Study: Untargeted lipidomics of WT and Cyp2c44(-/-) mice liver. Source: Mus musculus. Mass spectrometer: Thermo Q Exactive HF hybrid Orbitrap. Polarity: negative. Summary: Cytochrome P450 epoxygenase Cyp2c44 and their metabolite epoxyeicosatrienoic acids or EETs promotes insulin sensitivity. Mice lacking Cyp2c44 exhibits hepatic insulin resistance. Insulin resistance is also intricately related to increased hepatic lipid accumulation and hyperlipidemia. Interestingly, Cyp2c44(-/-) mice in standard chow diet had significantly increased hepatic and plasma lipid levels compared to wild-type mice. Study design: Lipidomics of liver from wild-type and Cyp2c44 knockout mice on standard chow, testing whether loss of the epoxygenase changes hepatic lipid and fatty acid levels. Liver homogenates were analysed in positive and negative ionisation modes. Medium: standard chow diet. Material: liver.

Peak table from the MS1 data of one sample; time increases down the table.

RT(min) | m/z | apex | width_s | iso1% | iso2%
1.35 | 474.8419 | 1.5e5 | 6 | - | -
1.35 | 599.9192 | 1.5e5 | 7 | - | -
1.35 | 225.0619 | 1.5e5 | 8 | - | -
1.35 | 259.9821 | 1.3e5 | 8 | - | -
1.35 | 720.7890 | 1.3e5 | 6 | - | -
1.35 | 248.9804 | 1.3e5 | 8 | - | -
1.35 | 742.9853 | 1.1e5 | 6 | - | -
1.35 | 280.9088 | 1.1e5 | 8 | - | -
1.35 | 376.9709 | 1.0e5 | 6 | - | -
1.35 | 248.9356 | 9.8e4 | 7 | - | -
1.35 | 396.8919 | 9.5e4 | 8 | - | -
1.37 | 271.0062 | 1.4e6 | 7 | - | -
1.37 | 267.0736 | 1.2e6 | 10 | 12 | -
1.37 | 203.0189 | 8.7e5 | 8 | - | -
1.37 | 292.9883 | 6.5e5 | 8 | - | -
1.37 | 219.0137 | 4.8e5 | 8 | - | -
1.37 | 360.9756 | 4.1e5 | 8 | - | -
1.37 | 312.0960 | 3.1e5 | 9 | - | -
1.37 | 428.9626 | 2.9e5 | 7 | - | -
1.37 | 287.0014 | 2.8e5 | 9 | - | -
1.37 | 243.0622 | 2.5e5 | 10 | - | -
1.37 | 338.9942 | 1.9e5 | 4 | - | -
1.39 | 225.0173 | 2.0e5 | 9 | - | -
1.41 | 235.9262 | 1.3e5 | 5 | - | -
1.43 | 227.0550 | 1.1e5 | 7 | - | -
1.45 | 277.0932 | 2.0e5 | 5 | - | -
1.47 | 337.0704 | 8.6e5 | 8 | - | -
1.47 | 231.0876 | 8.5e5 | 12 | - | -
1.47 | 263.1137 | 8.2e5 | 8 | - | -
1.47 | 331.1045 | 7.6e5 | 10 | - | -
1.47 | 289.0935 | 6.8e5 | 11 | - | -
1.47 | 259.0824 | 5.2e5 | 12 | - | -
1.47 | 321.1202 | 5.1e5 | 7 | - | -
1.47 | 361.1160 | 4.4e5 | 7 | - | -
1.47 | 275.0774 | 4.0e5 | 7 | - | -
1.47 | 295.0803 | 2.9e5 | 14 | - | -
1.49 | 389.1464 | 1.5e6 | 10 | 20 | -
1.49 | 375.1307 | 1.4e6 | 9 | - | -
1.49 | 415.1620 | 1.4e6 | 11 | 21 | -
1.49 | 385.1513 | 1.3e6 | 11 | - | -
1.49 | 229.1083 | 1.3e6 | 15 | - | -
1.49 | 433.1727 | 1.3e6 | 18 | - | -
1.49 | 287.1505 | 1.3e6 | 11 | - | -
1.49 | 349.1515 | 1.2e6 | 11 | - | -
1.49 | 303.1457 | 1.2e6 | 11 | - | -
1.49 | 333.1202 | 1.2e6 | 11 | - | -
1.49 | 345.1199 | 1.2e6 | 9 | - | -
1.49 | 305.1249 | 1.2e6 | 10 | - | -
1.49 | 245.1032 | 1.2e6 | 11 | - | -
1.49 | 445.1722 | 1.1e6 | 12 | - | -
1.49 | 401.1460 | 1.1e6 | 10 | - | -
1.49 | 255.0877 | 1.1e6 | 11 | - | -
1.49 | 285.0985 | 1.1e6 | 10 | - | -
1.49 | 217.1083 | 1.1e6 | 11 | - | -
1.49 | 253.1084 | 1.0e6 | 11 | - | -
1.49 | 431.1567 | 1.0e6 | 11 | - | -
1.49 | 243.0875 | 9.8e5 | 10 | - | -
1.49 | 357.1201 | 9.7e5 | 10 | - | -
1.49 | 301.0937 | 9.2e5 | 9 | - | -
1.49 | 305.1614 | 9.0e5 | 11 | - | -
1.49 | 387.1305 | 8.9e5 | 9 | - | -
1.49 | 275.1503 | 8.5e5 | 11 | - | -
1.49 | 327.1096 | 7.6e5 | 10 | - | -
1.49 | 271.0826 | 7.5e5 | 8 | - | -
1.49 | 247.0825 | 7.5e5 | 9 | - | -
1.49 | 241.0722 | 7.4e5 | 10 | - | -
1.49 | 291.0646 | 6.8e5 | 9 | - | -
1.49 | 501.1982 | 6.8e5 | 15 | - | -
1.49 | 213.0772 | 6.6e5 | 11 | - | -
1.49 | 311.1149 | 6.0e5 | 12 | - | -
1.49 | 421.1724 | 5.9e5 | 9 | - | -
1.49 | 293.0802 | 5.8e5 | 11 | - | -
1.49 | 291.1091 | 5.7e5 | 9 | - | -
1.49 | 233.1033 | 5.6e5 | 11 | - | -
1.49 | 385.1133 | 5.4e5 | 11 | - | -
1.49 | 313.0941 | 5.4e5 | 9 | - | -
1.49 | 461.1675 | 5.3e5 | 12 | - | -
1.49 | 319.1045 | 4.9e5 | 12 | - | -
1.49 | 383.1351 | 4.9e5 | 13 | - | -
1.49 | 287.0778 | 4.9e5 | 8 | - | -
1.49 | 321.1560 | 4.8e5 | 10 | - | -
1.49 | 373.1149 | 4.7e5 | 9 | - | -
1.49 | 471.2413 | 4.7e5 | 12 | - | -
1.49 | 291.1454 | 4.7e5 | 11 | - | -
1.49 | 229.0719 | 4.6e5 | 11 | - | -
1.49 | 379.1625 | 4.6e5 | 9 | - | -
1.49 | 473.1665 | 4.6e5 | 13 | - | -
1.49 | 247.1188 | 4.5e5 | 13 | - | -
1.49 | 463.1836 | 4.2e5 | 11 | - | -
1.49 | 407.1569 | 4.1e5 | 7 | - | -
1.49 | 283.0836 | 3.9e5 | 8 | - | -
1.49 | 261.1344 | 3.7e5 | 10 | - | -
1.49 | 403.1264 | 3.6e5 | 9 | - | -
1.49 | 321.1924 | 3.6e5 | 11 | - | -
1.49 | 363.1314 | 3.5e5 | 7 | - | -
1.49 | 293.1248 | 3.3e5 | 9 | - | -
1.49 | 226.9949 | 3.1e5 | 5 | - | -
1.49 | 449.1681 | 3.0e5 | 4 | - | -
1.49 | 209.0822 | 2.4e5 | 9 | - | -
1.49 | 355.1049 | 2.3e5 | 6 | - | -
1.50 | 363.1672 | 1.5e6 | 10 | 19 | -
1.50 | 335.1359 | 1.4e6 | 8 | - | -
1.50 | 377.1467 | 1.4e6 | 10 | - | -
1.50 | 473.2033 | 1.4e6 | 13 | 23 | -
1.50 | 371.1719 | 1.4e6 | 14 | 22 | -
1.50 | 459.1880 | 1.3e6 | 10 | - | -
1.50 | 371.1355 | 1.3e6 | 10 | - | -
1.50 | 449.2402 | 1.3e6 | 12 | 23 | -
1.50 | 405.2139 | 1.3e6 | 14 | 23 | -
1.50 | 285.1348 | 1.2e6 | 11 | - | -
1.50 | 407.1939 | 1.2e6 | 11 | - | -
1.50 | 457.2087 | 1.1e6 | 18 | 25 | -
1.50 | 331.1771 | 1.1e6 | 17 | - | -
1.50 | 517.2298 | 1.1e6 | 14 | 28 | -
1.50 | 489.1989 | 1.1e6 | 12 | - | -
1.50 | 503.2146 | 1.1e6 | 12 | 27 | -
1.50 | 243.1239 | 1.0e6 | 12 | - | -
1.50 | 355.1411 | 9.9e5 | 12 | - | -
1.50 | 487.1823 | 9.7e5 | 13 | - | -
1.50 | 393.1785 | 9.6e5 | 10 | - | -
1.50 | 471.1870 | 9.4e5 | 12 | - | -
1.50 | 297.0990 | 9.4e5 | 10 | - | -
1.50 | 341.1251 | 8.9e5 | 12 | - | -
1.50 | 445.2450 | 8.9e5 | 21 | - | -
1.50 | 317.1974 | 8.2e5 | 9 | - | -
1.50 | 349.1874 | 8.2e5 | 10 | - | -
1.50 | 419.1578 | 8.1e5 | 11 | - | -
1.50 | 333.1927 | 8.0e5 | 11 | - | -
1.50 | 225.0771 | 7.8e5 | 10 | - | -
1.50 | 261.0981 | 7.5e5 | 10 | - | -
1.50 | 561.2548 | 7.5e5 | 16 | - | -
1.50 | 457.1718 | 7.4e5 | 13 | - | -
1.50 | 477.1988 | 7.3e5 | 14 | - | -
1.50 | 427.1612 | 7.2e5 | 12 | - | -
1.50 | 259.1552 | 6.8e5 | 9 | - | -
1.50 | 371.0969 | 6.8e5 | 11 | - | -
1.50 | 475.1826 | 6.8e5 | 13 | - | -
1.50 | 321.0753 | 6.7e5 | 10 | - | -
1.50 | 371.2081 | 6.3e5 | 21 | - | -
1.50 | 441.1768 | 6.2e5 | 12 | - | -
1.50 | 443.1560 | 6.2e5 | 12 | - | -
1.50 | 417.1422 | 6.0e5 | 10 | - | -
1.50 | 379.1984 | 6.0e5 | 10 | - | -
1.50 | 343.1042 | 5.9e5 | 12 | - | -
1.50 | 313.1666 | 5.9e5 | 20 | - | -
1.50 | 319.1767 | 5.7e5 | 11 | - | -
1.50 | 295.1196 | 5.6e5 | 12 | - | -
1.50 | 413.1461 | 5.6e5 | 15 | - | -
1.50 | 311.1510 | 5.4e5 | 18 | - | -
1.50 | 437.2033 | 5.3e5 | 17 | - | -
1.50 | 237.0771 | 5.3e5 | 7 | - | -
1.50 | 411.1664 | 5.0e5 | 16 | - | -
1.50 | 397.1507 | 5.0e5 | 12 | - | -
1.50 | 231.1240 | 4.9e5 | 11 | - | -
1.50 | 399.1298 | 4.9e5 | 11 | - | -
1.50 | 351.0860 | 4.6e5 | 10 | - | -
1.50 | 203.0927 | 4.6e5 | 7 | - | -
1.50 | 451.2201 | 4.5e5 | 14 | - | -
1.50 | 513.1971 | 4.4e5 | 13 | - | -
1.50 | 557.2227 | 4.2e5 | 14 | - | -
1.50 | 543.2085 | 4.0e5 | 14 | - | -
1.50 | 369.1193 | 4.0e5 | 12 | - | -
1.50 | 517.1940 | 3.9e5 | 14 | - | -
1.50 | 499.1814 | 3.9e5 | 13 | - | -
1.50 | 541.2275 | 3.8e5 | 15 | - | -
1.50 | 367.1405 | 3.8e5 | 12 | - | -
1.50 | 353.1243 | 3.4e5 | 12 | - | -
1.50 | 267.0876 | 3.4e5 | 9 | - | -
1.50 | 534.2648 | 3.4e5 | 23 | - | -
1.50 | 469.1702 | 3.3e5 | 18 | - | -
1.50 | 381.1573 | 3.3e5 | 22 | - | -
1.50 | 485.1656 | 3.3e5 | 22 | - | -
1.50 | 441.1395 | 3.3e5 | 12 | - | -
1.50 | 565.2491 | 3.1e5 | 17 | - | -
1.50 | 303.1821 | 3.1e5 | 17 | - | -
1.50 | 503.1778 | 3.0e5 | 12 | - | -
1.50 | 587.2339 | 3.0e5 | 14 | - | -
1.50 | 529.1935 | 2.9e5 | 12 | - | -
1.50 | 437.1227 | 2.9e5 | 7 | - | -
1.50 | 415.1252 | 2.9e5 | 9 | - | -
1.50 | 337.1063 | 2.8e5 | 12 | - | -
1.50 | 471.1500 | 2.8e5 | 10 | - | -
1.50 | 523.2382 | 2.8e5 | 24 | - | -
1.50 | 455.1553 | 2.8e5 | 10 | - | -
1.52 | 435.2245 | 1.4e6 | 18 | 23 | -
1.52 | 463.2197 | 1.4e6 | 17 | 26 | -
1.52 | 443.1931 | 1.3e6 | 13 | 29 | -
1.52 | 399.1667 | 1.3e6 | 12 | - | -
1.52 | 449.2042 | 1.3e6 | 21 | 22 | -
1.52 | 297.1351 | 1.2e6 | 12 | - | -
1.52 | 385.1877 | 1.2e6 | 14 | - | -
1.52 | 421.2094 | 1.1e6 | 11 | - | -
1.52 | 269.1033 | 1.0e6 | 12 | - | -
1.52 | 299.1508 | 1.0e6 | 14 | - | -
1.52 | 343.1769 | 9.5e5 | 20 | - | -
1.52 | 369.1563 | 8.9e5 | 11 | - | -
1.52 | 339.1458 | 8.9e5 | 14 | - | -
1.52 | 389.2191 | 8.8e5 | 16 | - | -
1.52 | 475.2554 | 8.6e5 | 21 | 29 | -
1.52 | 365.1824 | 8.4e5 | 10 | - | -
1.52 | 465.2349 | 8.4e5 | 13 | - | -
1.52 | 325.1302 | 7.6e5 | 11 | - | -
1.52 | 463.2561 | 7.4e5 | 19 | - | -
1.52 | 547.2927 | 7.2e5 | 9 | - | -
1.52 | 437.2400 | 6.8e5 | 13 | - | -
1.52 | 383.1720 | 6.6e5 | 17 | - | -
1.52 | 397.1875 | 6.5e5 | 22 | - | -
1.52 | 429.1398 | 6.5e5 | 13 | - | -
1.52 | 545.2243 | 6.4e5 | 16 | - | -
1.52 | 533.2252 | 6.3e5 | 14 | - | -
1.52 | 335.1720 | 6.1e5 | 10 | - | -
1.52 | 355.1772 | 6.0e5 | 21 | - | -
1.52 | 535.2408 | 5.9e5 | 18 | - | -
1.52 | 421.2453 | 5.7e5 | 18 | - | -
1.52 | 371.1886 | 5.6e5 | 5 | - | -
1.52 | 479.2147 | 5.6e5 | 19 | - | -
1.52 | 345.1925 | 5.4e5 | 16 | - | -
1.52 | 469.2070 | 5.4e5 | 20 | - | -
1.52 | 225.1135 | 5.1e5 | 20 | - | -
1.52 | 407.2296 | 5.0e5 | 14 | - | -
1.52 | 531.2096 | 4.8e5 | 12 | - | -
1.52 | 495.2452 | 4.6e5 | 18 | - | -
1.52 | 603.2656 | 4.5e5 | 19 | - | -
1.52 | 589.2499 | 4.5e5 | 17 | - | -
1.52 | 519.2098 | 4.4e5 | 13 | - | -
1.52 | 585.2531 | 4.4e5 | 12 | - | -
1.52 | 593.2816 | 4.3e5 | 21 | - | -
1.52 | 379.1168 | 4.2e5 | 12 | - | -
1.52 | 429.2308 | 4.2e5 | 4 | - | -
1.52 | 391.2347 | 4.1e5 | 12 | - | -
1.52 | 571.2382 | 4.1e5 | 14 | - | -
1.52 | 533.2954 | 3.9e5 | 9 | - | -
1.52 | 309.1353 | 3.6e5 | 11 | - | -
1.52 | 601.2495 | 3.3e5 | 16 | - | -
1.52 | 495.2812 | 3.3e5 | 16 | - | -
1.52 | 575.2347 | 3.2e5 | 18 | - | -
1.52 | 459.1511 | 3.2e5 | 12 | - | -
1.52 | 379.2346 | 3.0e5 | 16 | - | -
1.52 | 511.2172 | 2.7e5 | 16 | - | -
1.52 | 413.1988 | 2.5e5 | 9 | - | -
1.54 | 433.2448 | 1.5e6 | 12 | 21 | -
1.54 | 361.1876 | 1.4e6 | 13 | 19 | -
1.54 | 429.2136 | 1.3e6 | 24 | 24 | -
1.54 | 363.2033 | 1.2e6 | 14 | - | -
1.54 | 487.2188 | 1.2e6 | 14 | 26 | -
1.54 | 491.2146 | 1.2e6 | 17 | - | -
1.54 | 419.2296 | 1.2e6 | 25 | - | -
1.54 | 493.2300 | 1.2e6 | 14 | 24 | -
1.54 | 281.1022 | 1.2e6 | 8 | - | -
1.54 | 473.2396 | 1.2e6 | 20 | - | -
1.54 | 503.2505 | 1.2e6 | 20 | 32 | -
1.54 | 531.2451 | 1.1e6 | 17 | 27 | -
1.54 | 519.2457 | 1.1e6 | 20 | 27 | -
1.54 | 491.2506 | 1.1e6 | 18 | 27 | -
1.54 | 505.2306 | 1.1e6 | 16 | - | -
1.54 | 501.2346 | 1.0e6 | 17 | 31 | -
1.54 | 413.1825 | 1.0e6 | 17 | - | -
1.54 | 529.2647 | 9.4e5 | 12 | - | -
1.54 | 357.1927 | 9.1e5 | 18 | - | -
1.54 | 493.2661 | 8.8e5 | 25 | - | -
1.54 | 427.1980 | 8.7e5 | 19 | - | -
1.54 | 549.2562 | 8.6e5 | 20 | - | -
1.54 | 485.2026 | 8.5e5 | 13 | - | -
1.54 | 547.2406 | 8.5e5 | 16 | 29 | -
1.54 | 455.1925 | 8.5e5 | 19 | - | -
1.54 | 341.1614 | 8.4e5 | 16 | - | -
1.54 | 485.2395 | 8.4e5 | 17 | - | -
1.54 | 559.2752 | 8.3e5 | 18 | - | -
1.54 | 515.2137 | 7.8e5 | 14 | - | -
1.54 | 529.2289 | 7.7e5 | 17 | - | -
1.54 | 507.2812 | 7.7e5 | 18 | - | -
1.54 | 507.2456 | 7.7e5 | 19 | - | -
1.54 | 519.2813 | 7.6e5 | 25 | - | -
1.54 | 531.2805 | 7.6e5 | 19 | - | -
1.54 | 499.2183 | 7.4e5 | 16 | - | -
1.54 | 479.2508 | 7.3e5 | 19 | - | -
1.54 | 543.2443 | 7.3e5 | 12 | - | -
1.54 | 393.2141 | 7.0e5 | 12 | - | -
1.54 | 589.2862 | 7.0e5 | 20 | - | -
1.54 | 513.2328 | 6.9e5 | 19 | - | -
1.54 | 257.1397 | 6.8e5 | 17 | - | -
1.54 | 255.1241 | 6.8e5 | 16 | - | -
1.54 | 577.2868 | 6.7e5 | 24 | - | -
1.54 | 491.2866 | 6.7e5 | 18 | - | -
1.54 | 603.3021 | 6.6e5 | 13 | - | -
1.54 | 563.2702 | 6.5e5 | 19 | - | -
1.54 | 573.2547 | 6.5e5 | 16 | - | -
1.54 | 297.1138 | 6.4e5 | 8 | - | -
1.54 | 559.2392 | 6.4e5 | 16 | - | -
1.54 | 587.2698 | 6.3e5 | 18 | - | -
1.54 | 557.2585 | 6.2e5 | 14 | - | -
1.54 | 301.1665 | 6.1e5 | 20 | - | -
1.54 | 591.3025 | 6.1e5 | 23 | - | -
1.54 | 289.1662 | 5.8e5 | 12 | - | -
1.54 | 267.1240 | 5.8e5 | 13 | - | -
1.54 | 551.2718 | 5.6e5 | 20 | - | -
1.54 | 571.2747 | 5.6e5 | 16 | - | -
1.54 | 441.2137 | 5.6e5 | 24 | - | -
1.54 | 591.2658 | 5.4e5 | 18 | - | -
1.54 | 527.2485 | 5.2e5 | 17 | - | -
1.54 | 481.2293 | 5.1e5 | 16 | - | -
1.54 | 599.2697 | 5.0e5 | 9 | - | -
1.54 | 527.2121 | 5.0e5 | 14 | - | -
1.54 | 523.2764 | 4.9e5 | 17 | - | -
1.54 | 601.2853 | 4.9e5 | 11 | - | -
1.54 | 605.3183 | 4.8e5 | 19 | - | -
1.54 | 447.2610 | 4.8e5 | 22 | - | -
1.54 | 269.1398 | 4.6e5 | 41 | - | -
1.54 | 521.2251 | 4.5e5 | 14 | - | -
1.54 | 451.2560 | 4.4e5 | 17 | - | -
1.54 | 631.2974 | 4.3e5 | 18 | - | -
1.54 | 245.1395 | 4.3e5 | 12 | - | -
1.54 | 555.2430 | 4.2e5 | 13 | - | -
1.54 | 277.1298 | 4.1e5 | 11 | - | -
1.54 | 521.2955 | 4.1e5 | 17 | - | -
1.54 | 375.2392 | 4.1e5 | 10 | - | -
1.54 | 645.3132 | 4.1e5 | 18 | - | -
1.54 | 483.2418 | 4.0e5 | 4 | - | -
1.54 | 507.2087 | 3.9e5 | 16 | - | -
1.54 | 577.2498 | 3.8e5 | 18 | - | -
1.54 | 401.2359 | 3.8e5 | 4 | - | -
1.54 | 579.2658 | 3.7e5 | 12 | - | -
1.54 | 505.1930 | 3.6e5 | 14 | - | -
1.54 | 615.2654 | 3.5e5 | 18 | - | -
1.54 | 497.2017 | 3.5e5 | 17 | - | -
1.54 | 333.0754 | 3.5e5 | 8 | - | -
1.54 | 629.2818 | 3.5e5 | 13 | - | -
1.54 | 483.1852 | 3.4e5 | 17 | - | -
1.54 | 643.2979 | 3.3e5 | 15 | - | -
1.54 | 565.3232 | 3.2e5 | 19 | - | -
1.54 | 675.3239 | 3.2e5 | 18 | - | -
1.54 | 673.3083 | 3.2e5 | 11 | - | -
1.54 | 467.2495 | 3.1e5 | 5 | - | -
1.54 | 649.3081 | 3.1e5 | 18 | - | -
1.54 | 395.1717 | 3.0e5 | 18 | - | -
1.54 | 561.2188 | 3.0e5 | 14 | - | -
1.54 | 581.3189 | 2.9e5 | 15 | - | -
1.54 | 349.1053 | 2.8e5 | 7 | - | -
1.54 | 279.1243 | 2.8e5 | 10 | - | -
1.54 | 539.2707 | 2.7e5 | 17 | - | -
1.54 | 337.1303 | 2.6e5 | 8 | - | -
1.54 | 323.0909 | 2.6e5 | 10 | - | -
1.56 | 471.2239 | 1.3e6 | 12 | 35 | -
1.56 | 533.2615 | 1.0e6 | 24 | - | -
1.56 | 515.2497 | 9.6e5 | 18 | 25 | -
1.56 | 545.2589 | 8.5e5 | 17 | - | -
1.56 | 487.2550 | 8.3e5 | 21 | - | -
1.56 | 575.2711 | 8.1e5 | 16 | - | -
1.56 | 561.2916 | 7.3e5 | 26 | - | -
1.56 | 415.2345 | 6.7e5 | 23 | - | -
1.56 | 423.2246 | 6.6e5 | 10 | - | -
1.56 | 547.2755 | 5.9e5 | 24 | - | -
1.56 | 573.2909 | 5.7e5 | 21 | - | -
1.56 | 575.3076 | 5.6e5 | 21 | - | -
1.56 | 351.1216 | 5.4e5 | 11 | - | -
1.56 | 543.2810 | 5.4e5 | 11 | - | -
1.56 | 587.3063 | 5.3e5 | 11 | - | -
1.56 | 617.2816 | 4.9e5 | 16 | - | -
1.56 | 619.2975 | 4.9e5 | 18 | - | -
1.56 | 633.3132 | 4.6e5 | 20 | - | -
1.56 | 615.3006 | 4.5e5 | 16 | - | -
1.56 | 307.0962 | 4.5e5 | 11 | - | -
1.56 | 483.2231 | 4.4e5 | 21 | - | -
1.56 | 545.2968 | 4.3e5 | 23 | - | -
1.56 | 499.2553 | 4.3e5 | 24 | - | -
1.56 | 617.3175 | 4.2e5 | 19 | - | -
1.56 | 585.2905 | 4.1e5 | 9 | - | -
1.56 | 425.1825 | 4.0e5 | 18 | - | -
1.56 | 589.3235 | 3.9e5 | 19 | - | -
1.56 | 541.2654 | 3.8e5 | 18 | - | -
1.56 | 647.3290 | 3.5e5 | 19 | - | -
1.56 | 661.3081 | 3.3e5 | 18 | - | -
1.56 | 513.2700 | 3.2e5 | 24 | - | -
1.56 | 613.2841 | 3.2e5 | 16 | - | -
1.56 | 647.2921 | 3.1e5 | 19 | - | -
1.56 | 663.3238 | 3.1e5 | 23 | - | -
1.56 | 649.3443 | 3.1e5 | 18 | - | -
1.56 | 522.2633 | 2.9e5 | 23 | - | -
1.56 | 633.2774 | 2.9e5 | 6 | - | -
1.58 | 377.2189 | 7.6e5 | 12 | - | -
1.58 | 281.1400 | 3.7e5 | 24 | - | -
1.58 | 563.2340 | 3.4e5 | 18 | - | -
1.58 | 635.3288 | 3.3e5 | 27 | - | -
1.58 | 335.0909 | 3.2e5 | 12 | - | -
1.58 | 271.1554 | 2.7e5 | 17 | - | -
1.58 | 659.2927 | 2.7e5 | 16 | - | -
1.58 | 235.0977 | 2.6e5 | 8 | - | -
1.60 | 347.1871 | 1.1e6 | 7 | - | -
1.60 | 477.2712 | 7.2e5 | 30 | - | -
1.60 | 365.1013 | 4.9e5 | 14 | - | -
1.60 | 607.2975 | 4.6e5 | 22 | - | -
1.60 | 621.3130 | 3.5e5 | 19 | - | -
1.60 | 631.3332 | 3.3e5 | 21 | - | -
1.60 | 439.1972 | 3.3e5 | 22 | - | -
1.60 | 629.3164 | 3.2e5 | 17 | - | -
1.62 | 393.2293 | 7.8e5 | 6 | - | -
1.62 | 435.2607 | 5.7e5 | 13 | - | -
1.62 | 605.2816 | 5.2e5 | 19 | - | -
1.62 | 353.1617 | 5.1e5 | 22 | - | -
1.62 | 229.1447 | 5.0e5 | 9 | - | -
